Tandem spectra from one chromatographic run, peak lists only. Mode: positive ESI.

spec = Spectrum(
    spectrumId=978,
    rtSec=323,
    peaks=[(150.100, 80), (156.100, 100)]
)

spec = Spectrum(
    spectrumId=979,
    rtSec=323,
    peaks=[(150.100, 77), (156.100, 100)]
)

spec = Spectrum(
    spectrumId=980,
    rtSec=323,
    peaks=[(150.100, 83), (156.100, 100)]
)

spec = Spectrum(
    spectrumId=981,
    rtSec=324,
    peaks=[(150.100, 80), (156.100, 100)]
)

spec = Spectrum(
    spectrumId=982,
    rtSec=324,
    peaks=[(150.100, 77), (156.100, 100)]
)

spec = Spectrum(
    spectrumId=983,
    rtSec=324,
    peaks=[(150.100, 83), (156.100, 100)]
)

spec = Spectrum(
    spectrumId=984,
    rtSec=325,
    peaks=[(150.100, 73), (156.100, 100)]
)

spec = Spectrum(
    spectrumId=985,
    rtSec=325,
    peaks=[(150.100, 76), (156.100, 100)]
)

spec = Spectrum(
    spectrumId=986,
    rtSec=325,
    peaks=[(150.100, 80), (156.100, 100)]
)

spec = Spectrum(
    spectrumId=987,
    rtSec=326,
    peaks=[(150.100, 82), (156.100, 100)]
)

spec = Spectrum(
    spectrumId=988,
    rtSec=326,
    peaks=[(150.100, 81), (156.100, 100)]
)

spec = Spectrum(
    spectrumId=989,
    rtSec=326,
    peaks=[(150.100, 79), (156.100, 100)]
)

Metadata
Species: Mus musculus
MS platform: Waters Xevo-TQ-S
Method: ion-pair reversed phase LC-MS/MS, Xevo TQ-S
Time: 28 days
Treatment: TCDD
Material: Liver
Dose: 10.0 microgram per kilogram
Run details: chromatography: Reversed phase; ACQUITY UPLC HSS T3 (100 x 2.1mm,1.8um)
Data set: Prj171 Mm TCDD RDDR-28D Male
